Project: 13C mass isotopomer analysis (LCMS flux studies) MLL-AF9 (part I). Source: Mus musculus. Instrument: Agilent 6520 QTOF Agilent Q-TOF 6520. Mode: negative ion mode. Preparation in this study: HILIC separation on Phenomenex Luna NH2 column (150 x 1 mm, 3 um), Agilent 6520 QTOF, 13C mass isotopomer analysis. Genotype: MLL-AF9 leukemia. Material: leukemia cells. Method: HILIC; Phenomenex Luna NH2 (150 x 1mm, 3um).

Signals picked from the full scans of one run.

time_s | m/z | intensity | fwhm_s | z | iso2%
88 | 603.493 | 7.0e3 | 83 | 1 | -
89 | 750.545 | 1.9e4 | 32 | 1 | 17
90 | 700.528 | 1.2e4 | 31 | 1 | 17
91 | 449.172 | 1.5e4 | 4 | 1 | 36
91 | 818.627 | 1.5e4 | 58 | 1 | 49
91 | 407.255 | 6.1e3 | 6 | - | -
92 | 421.142 | 9.2e3 | 6 | - | -
94 | 345.088 | 1.1e4 | 9 | 1 | 37
94 | 274.051 | 6.7e3 | 9 | - | -
95 | 247.040 | 1.9e4 | 10 | 1 | 48
98 | 232.923 | 2.2e4 | 9 | - | -
98 | 172.956 | 1.5e4 | 9 | - | -
98 | 258.920 | 1.5e4 | 9 | - | -
98 | 208.933 | 1.4e4 | 9 | 1 | 46
98 | 217.002 | 1.1e4 | 12 | 1 | -
98 | 286.910 | 7.9e3 | 9 | - | -
98 | 154.946 | 7.3e3 | 9 | - | -
102 | 539.252 | 2.0e4 | 6 | - | -
110 | 695.310 | 8.0e3 | 14 | 1 | -
110 | 205.158 | 6.7e3 | 15 | - | -
111 | 445.186 | 7.8e4 | 16 | 1 | 6
111 | 449.172 | 4.3e4 | 19 | 1 | 34
111 | 431.303 | 2.5e4 | 12 | 1 | -
111 | 600.514 | 7.1e3 | 19 | - | -
112 | 389.290 | 4.5e5 | 17 | 1 | 5
112 | 473.217 | 6.3e4 | 16 | 1 | 7
112 | 421.141 | 5.3e4 | 26 | 1 | 35
112 | 407.256 | 2.2e4 | 17 | 1 | -
112 | 845.638 | 1.7e4 | 27 | - | -
112 | 433.315 | 1.4e4 | 14 | 1 | -
112 | 671.266 | 1.1e4 | 14 | 1 | 43
113 | 409.266 | 1.8e4 | 20 | 1 | 29
113 | 415.305 | 1.3e4 | 18 | 1 | -
113 | 165.040 | 7.4e3 | 26 | 1 | -
113 | 766.537 | 6.1e3 | 13 | 1 | -
114 | 283.263 | 2.4e5 | 19 | 1 | 2
114 | 742.538 | 9.7e4 | 14 | 1 | 13
114 | 255.231 | 3.6e4 | 15 | 1 | 2
114 | 715.608 | 9.5e3 | 19 | - | -
115 | 700.528 | 3.9e4 | 14 | 1 | -
115 | 728.558 | 1.5e4 | 17 | 1 | 22
115 | 726.543 | 9.5e3 | 13 | 1 | -
116 | 750.544 | 7.3e4 | 15 | 1 | 15
117 | 869.676 | 9.0e3 | 14 | - | -
118 | 417.320 | 4.5e6 | 21 | 1 | 4
118 | 59.014 | 5.8e5 | 21 | 1 | 1
118 | 830.624 | 1.1e4 | 14 | 1 | 43
118 | 564.343 | 9.4e3 | 13 | 1 | -
119 | 704.614 | 1.2e4 | 9 | - | -
120 | 680.572 | 6.3e4 | 19 | - | -
120 | 445.352 | 5.3e4 | 12 | 1 | 7
120 | 808.599 | 8.0e3 | 13 | 1 | -
120 | 644.593 | 6.8e3 | 13 | - | -
121 | 996.013 | 1.8e4 | 4 | - | -
121 | 806.586 | 1.7e4 | 22 | 1 | -
121 | 611.362 | 1.6e4 | 15 | 1 | 30
121 | 654.545 | 1.0e4 | 8 | - | -
121 | 703.559 | 9.6e3 | 11 | - | -
121 | 551.343 | 8.8e3 | 10 | 1 | 31
121 | 675.522 | 6.6e3 | 8 | - | -
122 | 846.646 | 1.9e4 | 30 | 1 | 46
122 | 834.621 | 9.0e3 | 30 | 1 | 49
123 | 365.245 | 1.3e5 | 31 | 1 | 35
123 | 403.305 | 4.7e4 | 27 | 1 | -
123 | 239.058 | 9.2e3 | 26 | 1 | 13
123 | 407.268 | 8.9e3 | 5 | - | -
123 | 626.565 | 6.4e3 | 10 | - | -
124 | 818.628 | 2.3e4 | 21 | 1 | 50
124 | 706.632 | 1.7e4 | 24 | - | -
124 | 844.641 | 1.6e4 | 31 | - | -
124 | 688.611 | 1.2e4 | 22 | - | -
124 | 632.519 | 1.1e4 | 8 | - | -
124 | 633.512 | 9.5e3 | 10 | - | -
124 | 223.027 | 8.6e3 | 26 | 1 | -
125 | 869.185 | 7.0e3 | 10 | 1 | 43
125 | 867.187 | 6.5e3 | 11 | - | -
126 | 393.276 | 4.4e6 | 17 | 1 | 35
126 | 602.527 | 7.0e4 | 14 | - | -
126 | 629.486 | 4.8e4 | 10 | - | -
126 | 604.527 | 3.4e4 | 15 | - | -
126 | 603.521 | 3.1e4 | 4 | - | -
126 | 631.504 | 3.0e4 | 10 | - | -
126 | 491.344 | 1.7e4 | 10 | 1 | 20
126 | 606.530 | 8.9e3 | 8 | 1 | -
126 | 379.262 | 6.6e3 | 28 | 1 | 45
126 | 608.545 | 6.3e3 | 16 | 1 | 71
126 | 391.278 | 6.1e3 | 6 | - | -
127 | 627.478 | 5.0e4 | 10 | 1 | -
127 | 527.317 | 1.4e4 | 13 | 1 | 56
127 | 402.314 | 7.7e3 | 18 | - | -
128 | 707.631 | 7.7e3 | 15 | - | -
129 | 653.490 | 2.6e4 | 9 | - | -
129 | 654.512 | 1.2e4 | 8 | - | -
129 | 664.561 | 1.2e4 | 18 | - | -
129 | 957.972 | 1.1e4 | 16 | 1 | -
129 | 665.543 | 9.8e3 | 16 | - | -
129 | 606.538 | 9.0e3 | 7 | - | -
129 | 1017.224 | 7.4e3 | 11 | 1 | 51
129 | 119.035 | 6.7e3 | 20 | - | -
129 | 1016.227 | 6.1e3 | 11 | - | -
130 | 663.531 | 2.2e4 | 17 | - | -
130 | 587.320 | 1.5e4 | 16 | 1 | 64
131 | 421.308 | 8.4e4 | 17 | 1 | 35
131 | 689.562 | 8.9e3 | 9 | - | -
132 | 632.542 | 1.2e4 | 8 | - | -
132 | 733.575 | 9.5e3 | 19 | 1 | -
133 | 655.507 | 4.6e4 | 14 | - | -
133 | 955.974 | 2.9e4 | 16 | 1 | -
133 | 473.383 | 1.8e4 | 13 | 1 | 7
133 | 737.339 | 6.2e3 | 18 | 1 | -
134 | 449.340 | 1.0e5 | 10 | 1 | 37
134 | 687.602 | 1.8e4 | 22 | - | -
134 | 707.616 | 6.7e3 | 5 | - | -
135 | 614.562 | 9.2e3 | 14 | - | -
136 | 682.591 | 2.6e5 | 16 | 1 | 61
136 | 659.542 | 8.9e4 | 15 | 1 | 44
136 | 677.548 | 5.7e4 | 17 | 1 | 63
136 | 670.620 | 4.5e4 | 18 | 1 | 31
136 | 635.481 | 2.3e4 | 5 | 1 | 41
136 | 642.590 | 1.9e4 | 20 | 1 | 41
136 | 233.154 | 1.1e4 | 5 | - | -
136 | 640.577 | 6.4e3 | 10 | - | -
137 | 441.132 | 2.4e5 | 7 | 1 | 41
137 | 656.572 | 8.0e4 | 13 | - | -
137 | 668.607 | 5.2e4 | 14 | 1 | -
137 | 666.595 | 4.1e4 | 9 | 1 | -
137 | 658.573 | 3.4e4 | 14 | - | -
137 | 635.209 | 2.2e4 | 9 | 1 | 51
137 | 321.074 | 2.1e4 | 6 | - | -
137 | 395.094 | 1.0e4 | 5 | - | -
137 | 515.151 | 9.3e3 | 9 | 1 | 61
137 | 323.072 | 8.8e3 | 7 | 1 | -
137 | 641.570 | 7.8e3 | 22 | - | -
137 | 479.172 | 6.5e3 | 9 | 1 | 26
137 | 359.116 | 6.3e3 | 12 | 1 | 18
138 | 405.155 | 7.0e4 | 9 | 1 | 13
138 | 467.312 | 2.7e4 | 36 | 1 | 38
138 | 285.097 | 1.8e4 | 9 | 1 | -
138 | 501.099 | 1.3e4 | 5 | 1 | 31
138 | 599.231 | 1.2e4 | 12 | 1 | 20
138 | 701.586 | 1.2e4 | 11 | - | -
138 | 465.298 | 1.1e4 | 7 | - | -
138 | 692.648 | 7.7e3 | 4 | - | -
139 | 271.099 | 1.8e4 | 4 | 1 | -
139 | 235.179 | 1.8e4 | 4 | - | -
139 | 521.107 | 1.8e4 | 6 | 1 | -
139 | 520.111 | 1.2e4 | 6 | - | -
139 | 271.151 | 8.2e3 | 5 | - | -
139 | 525.143 | 7.7e3 | 5 | - | -
139 | 694.665 | 6.6e3 | 3 | - | -
140 | 554.343 | 2.1e5 | 5 | 1 | -
140 | 532.298 | 1.2e5 | 7 | 1 | 5
140 | 556.318 | 9.4e4 | 6 | 1 | -
140 | 480.308 | 7.7e4 | 6 | 1 | 6
140 | 580.358 | 4.8e4 | 5 | 1 | -
140 | 528.285 | 3.5e4 | 5 | 1 | -
140 | 552.328 | 2.0e4 | 4 | 1 | -
140 | 502.269 | 2.0e4 | 6 | 1 | -
140 | 506.323 | 1.8e4 | 6 | 1 | -
140 | 255.231 | 1.8e4 | 6 | 1 | -
140 | 526.314 | 1.2e4 | 5 | - | -
140 | 1025.632 | 1.2e4 | 4 | 1 | 57
140 | 492.344 | 9.3e3 | 6 | 1 | -
140 | 504.275 | 7.8e3 | 6 | - | -
140 | 514.305 | 7.1e3 | 6 | - | -
140 | 1051.648 | 6.4e3 | 5 | 1 | -
141 | 558.329 | 1.2e5 | 7 | 1 | 40
141 | 582.374 | 6.5e4 | 6 | 1 | -
141 | 540.364 | 6.5e4 | 6 | 1 | -
141 | 542.338 | 3.0e4 | 7 | 1 | -
141 | 508.338 | 2.4e4 | 7 | 1 | -
141 | 566.379 | 1.9e4 | 6 | 1 | -
141 | 1053.661 | 8.7e3 | 6 | - | -
141 | 1011.651 | 7.4e3 | 5 | 1 | 45
142 | 516.320 | 1.1e5 | 8 | 1 | 35
142 | 388.154 | 4.7e4 | 8 | 1 | -
142 | 466.327 | 3.1e4 | 7 | - | -
143 | 332.057 | 1.9e4 | 7 | - | -
143 | 334.054 | 8.0e3 | 8 | - | -
144 | 544.348 | 2.6e4 | 6 | - | -
144 | 568.396 | 9.2e3 | 5 | 1 | -
144 | 546.349 | 8.4e3 | 6 | 1 | -
144 | 334.056 | 7.0e3 | 11 | - | -
145 | 277.059 | 1.5e4 | 8 | 1 | 35
145 | 782.511 | 1.0e4 | 16 | 1 | 48
146 | 742.538 | 3.4e4 | 29 | 1 | 15
147 | 390.170 | 2.8e4 | 6 | 1 | 4
147 | 808.546 | 7.7e3 | 28 | - | -
147 | 590.363 | 6.3e3 | 8 | 1 | 35
149 | 844.631 | 1.0e4 | 80 | 1 | -
149 | 806.579 | 8.7e3 | 32 | 1 | -
150 | 750.544 | 4.1e4 | 84 | 1 | -
150 | 111.019 | 9.1e3 | 14 | 1 | -
151 | 473.281 | 6.2e3 | 7 | 1 | -
153 | 421.225 | 2.7e4 | 6 | 1 | -
153 | 700.528 | 2.2e4 | 79 | 1 | -
154 | 248.972 | 3.8e4 | 44 | - | -
154 | 421.306 | 2.3e4 | 14 | 1 | 31
154 | 445.352 | 7.8e3 | 15 | - | -
154 | 321.209 | 6.0e3 | 7 | 1 | -
156 | 307.193 | 7.1e3 | 7 | 1 | -
158 | 865.503 | 1.3e5 | 7 | 1 | 23
158 | 293.178 | 2.9e4 | 6 | 1 | 8
160 | 465.304 | 2.0e4 | 7 | 1 | 11
160 | 279.163 | 8.7e3 | 6 | 1 | -
161 | 810.538 | 9.5e3 | 30 | 1 | 48
161 | 710.454 | 8.3e3 | 18 | 1 | 47
162 | 339.199 | 3.6e4 | 8 | 1 | 7
162 | 841.502 | 1.7e4 | 9 | 1 | -
162 | 429.079 | 1.7e4 | 7 | 1 | 11
163 | 265.147 | 6.7e4 | 7 | 1 | 7
165 | 791.487 | 4.2e4 | 9 | 1 | -
166 | 325.183 | 5.5e4 | 8 | 1 | 8
166 | 843.518 | 1.1e4 | 14 | 1 | -
167 | 817.503 | 4.8e4 | 10 | 1 | -
167 | 736.472 | 8.2e3 | 29 | 1 | 48
168 | 500.277 | 2.6e4 | 8 | 1 | 15
168 | 302.065 | 1.2e4 | 28 | 1 | 38
168 | 406.261 | 7.9e3 | 8 | 1 | -
169 | 311.168 | 6.6e4 | 8 | 1 | 7
169 | 460.283 | 1.1e4 | 9 | 1 | -
169 | 843.629 | 6.7e3 | 85 | - | -
171 | 462.298 | 6.9e4 | 10 | 1 | -
171 | 476.277 | 1.9e4 | 9 | 1 | -
171 | 869.531 | 7.9e3 | 15 | 1 | 21
171 | 390.269 | 6.1e3 | 8 | - | -
172 | 243.061 | 2.1e4 | 25 | - | -
172 | 842.627 | 1.1e4 | 84 | - | -
173 | 436.282 | 2.2e5 | 10 | 1 | -
173 | 478.293 | 7.7e4 | 10 | 1 | -
173 | 279.038 | 5.4e4 | 25 | 1 | 36
173 | 297.152 | 2.2e4 | 9 | 1 | 7
173 | 717.470 | 1.4e4 | 10 | 1 | -
175 | 743.502 | 1.4e4 | 7 | 1 | -
175 | 450.271 | 1.3e4 | 11 | - | -
175 | 917.599 | 6.7e3 | 9 | 1 | 32
176 | 452.277 | 1.4e5 | 10 | 1 | 4
176 | 464.313 | 1.0e5 | 12 | 1 | -
176 | 538.267 | 9.9e3 | 14 | 1 | 41
177 | 480.309 | 3.3e5 | 12 | 1 | 6
177 | 769.504 | 1.5e4 | 17 | 1 | -
178 | 793.503 | 3.6e4 | 16 | 1 | -
179 | 438.296 | 3.8e4 | 13 | 1 | 5
180 | 819.519 | 1.6e5 | 13 | 1 | 16
180 | 209.084 | 1.7e4 | 10 | 1 | -
184 | 466.327 | 2.1e4 | 12 | 1 | -
184 | 535.341 | 6.1e3 | 12 | 1 | 47
185 | 327.234 | 8.8e3 | 12 | 1 | -
187 | 795.519 | 2.1e4 | 22 | 1 | -
188 | 325.280 | 6.8e3 | 13 | 1 | -
190 | 303.232 | 2.6e4 | 11 | 1 | -
191 | 719.486 | 1.6e4 | 17 | 1 | 13
191 | 399.309 | 1.1e4 | 13 | 1 | -
191 | 299.258 | 1.1e4 | 12 | 1 | -
191 | 307.263 | 9.8e3 | 12 | 1 | -
191 | 207.138 | 8.1e3 | 12 | 1 | -
192 | 363.325 | 1.7e4 | 12 | 1 | -
192 | 996.012 | 1.2e4 | 4 | 1 | -
192 | 309.279 | 7.4e3 | 13 | 1 | -
193 | 379.251 | 7.9e3 | 14 | 1 | 18
193 | 319.239 | 6.6e3 | 12 | 1 | 42
194 | 283.264 | 7.8e5 | 13 | 1 | 2
194 | 281.248 | 1.0e5 | 12 | 1 | -
194 | 373.295 | 4.5e4 | 14 | 1 | 5
194 | 311.294 | 1.2e4 | 14 | 1 | -
195 | 745.502 | 6.3e4 | 18 | 1 | -
195 | 279.232 | 1.9e4 | 13 | 1 | -
195 | 269.247 | 1.1e4 | 13 | 1 | -
196 | 386.272 | 1.1e4 | 15 | 1 | 9
196 | 752.550 | 6.8e3 | 92 | - | -
198 | 255.232 | 4.2e5 | 13 | 1 | 2
198 | 797.536 | 9.2e3 | 33 | - | -
199 | 771.517 | 4.9e4 | 20 | 1 | -
201 | 401.320 | 8.2e3 | 26 | - | -
201 | 256.058 | 6.0e3 | 52 | - | -
202 | 253.216 | 2.0e4 | 14 | 1 | -
202 | 278.054 | 7.4e3 | 31 | - | -
202 | 473.383 | 6.4e3 | 33 | 1 | -
203 | 365.341 | 2.9e4 | 18 | 1 | 6
204 | 241.216 | 1.2e4 | 15 | 1 | -
205 | 555.272 | 9.4e3 | 15 | 1 | -
206 | 449.339 | 2.1e4 | 33 | 1 | 34
206 | 511.302 | 1.5e4 | 16 | 1 | -
208 | 227.200 | 3.0e4 | 16 | 1 | -
209 | 509.287 | 2.3e4 | 16 | 1 | -
209 | 339.325 | 8.0e3 | 21 | 1 | -
210 | 736.512 | 6.2e3 | 30 | - | -
211 | 822.558 | 1.0e4 | 52 | - | -
212 | 507.272 | 6.9e3 | 17 | 1 | -
213 | 483.272 | 1.4e4 | 17 | 1 | 8
213 | 714.483 | 6.2e3 | 39 | 1 | -
214 | 213.185 | 7.0e3 | 18 | 1 | -
215 | 712.471 | 1.4e4 | 29 | 1 | -
216 | 215.032 | 3.6e4 | 57 | 1 | 38
218 | 243.159 | 1.6e4 | 21 | - | -
219 | 823.562 | 7.3e3 | 40 | - | -
221 | 762.527 | 1.1e4 | 28 | - | -
222 | 738.485 | 3.4e4 | 29 | 1 | 44
223 | 171.138 | 1.0e4 | 49 | - | -
224 | 719.486 | 1.4e4 | 19 | 1 | -
224 | 199.169 | 7.3e3 | 22 | 1 | -
227 | 788.539 | 1.0e4 | 29 | - | -
228 | 747.517 | 2.2e4 | 29 | 1 | 14
230 | 130.087 | 1.5e5 | 35 | 1 | 1
230 | 764.501 | 3.3e4 | 33 | 1 | 42
233 | 773.533 | 6.0e4 | 32 | 1 | 14
234 | 996.011 | 1.4e4 | 4 | 1 | -
236 | 293.175 | 8.5e3 | 24 | 1 | -
252 | 367.357 | 1.1e4 | 31 | - | -
252 | 790.519 | 7.0e3 | 73 | - | -
256 | 157.122 | 3.8e4 | 27 | 1 | -
257 | 285.098 | 1.1e4 | 73 | - | -
259 | 465.163 | 2.8e4 | 62 | 1 | -
261 | 405.155 | 5.4e4 | 65 | 1 | -
262 | 599.231 | 1.6e4 | 68 | - | -
262 | 525.143 | 9.9e3 | 55 | 1 | -
263 | 466.162 | 1.0e4 | 34 | - | -
265 | 407.155 | 7.3e3 | 63 | - | -
266 | 334.093 | 1.3e4 | 29 | - | -
266 | 271.101 | 7.0e3 | 67 | - | -
268 | 192.048 | 8.1e4 | 29 | 1 | 6
269 | 333.090 | 6.4e4 | 29 | - | -
269 | 600.233 | 8.0e3 | 69 | - | -
272 | 289.100 | 1.7e4 | 30 | - | -
273 | 143.106 | 6.9e3 | 36 | 1 | -
282 | 164.070 | 3.7e4 | 25 | 1 | -
283 | 116.071 | 1.3e4 | 39 | - | -
285 | 491.340 | 7.1e3 | 38 | - | -
296 | 203.082 | 1.2e4 | 21 | - | -
297 | 883.534 | 4.8e4 | 36 | 1 | -
300 | 857.518 | 4.6e4 | 35 | 1 | -
300 | 748.521 | 3.8e4 | 46 | - | -
303 | 597.303 | 1.4e4 | 39 | - | -
304 | 749.525 | 1.1e4 | 56 | - | -
305 | 747.517 | 8.6e4 | 44 | - | -
306 | 148.043 | 6.8e3 | 31 | - | -
307 | 834.523 | 2.9e4 | 42 | - | -
307 | 807.502 | 2.5e4 | 41 | 1 | 15
309 | 599.318 | 5.7e4 | 37 | 1 | -
310 | 833.518 | 5.8e4 | 41 | - | -
310 | 859.532 | 2.4e4 | 48 | - | -
310 | 182.012 | 1.5e4 | 42 | - | -
310 | 835.527 | 9.0e3 | 40 | - | -
311 | 571.287 | 8.1e3 | 47 | - | -
314 | 228.080 | 1.0e4 | 28 | - | -
315 | 125.017 | 1.6e4 | 28 | - | -
315 | 860.538 | 1.2e4 | 48 | - | -
316 | 215.032 | 1.4e4 | 54 | - | -
316 | 727.546 | 6.3e3 | 126 | - | -
318 | 477.370 | 7.6e3 | 59 | - | -
318 | 169.006 | 7.1e3 | 29 | 1 | -
320 | 737.536 | 9.3e4 | 48 | - | -
322 | 687.545 | 1.0e4 | 50 | - | -
323 | 739.538 | 4.0e4 | 51 | - | -
323 | 762.580 | 1.3e4 | 49 | - | -
324 | 734.533 | 5.3e4 | 72 | - | -
325 | 738.538 | 3.8e4 | 51 | - | -
326 | 761.578 | 2.7e4 | 47 | - | -
326 | 179.055 | 8.7e3 | 53 | - | -
327 | 735.536 | 2.4e4 | 71 | - | -
327 | 726.542 | 1.2e4 | 136 | - | -
327 | 843.543 | 6.2e3 | 73 | - | -
328 | 135.030 | 3.4e4 | 30 | 1 | -
328 | 775.547 | 1.5e4 | 55 | 1 | -
329 | 736.533 | 2.4e4 | 81 | - | -
329 | 869.554 | 1.0e4 | 44 | - | -
335 | 740.521 | 2.0e4 | 76 | - | -
338 | 114.055 | 3.9e4 | 38 | - | -
344 | 716.439 | 6.1e3 | 40 | - | -
346 | 764.550 | 6.0e3 | 71 | - | -
347 | 715.433 | 1.2e4 | 48 | - | -
349 | 741.526 | 8.6e3 | 72 | - | -
353 | 909.549 | 9.0e3 | 43 | - | -
361 | 742.516 | 7.5e3 | 63 | - | -
362 | 208.064 | 7.2e3 | 26 | - | -
364 | 769.518 | 1.4e4 | 63 | 1 | -
366 | 766.516 | 8.2e4 | 62 | 1 | -
367 | 716.519 | 7.7e3 | 63 | - | -
369 | 768.516 | 3.6e4 | 62 | - | -
369 | 791.563 | 1.4e4 | 71 | - | -
374 | 790.559 | 2.9e4 | 68 | - | -
389 | 465.168 | 7.8e3 | 79 | - | -
391 | 192.065 | 6.4e3 | 20 | - | -
393 | 267.073 | 2.9e4 | 46 | 1 | -
393 | 742.534 | 6.1e3 | 47 | - | -
394 | 130.050 | 6.8e4 | 50 | - | -
399 | 795.533 | 9.8e3 | 75 | - | -
405 | 793.535 | 2.6e4 | 71 | - | -
405 | 794.532 | 2.4e4 | 72 | - | -
408 | 792.533 | 5.7e4 | 70 | - | -
408 | 816.568 | 2.6e4 | 82 | 1 | -
416 | 818.553 | 1.5e4 | 63 | - | -
417 | 820.552 | 6.6e3 | 55 | 1 | -
419 | 819.552 | 7.5e3 | 67 | - | -
421 | 190.053 | 9.6e3 | 11 | 1 | -
421 | 175.042 | 6.9e3 | 333 | - | -
423 | 842.583 | 6.7e3 | 83 | - | -
426 | 166.017 | 2.9e4 | 14 | 1 | 5
427 | 242.079 | 1.1e4 | 38 | - | -
428 | 292.071 | 8.6e3 | 35 | - | -
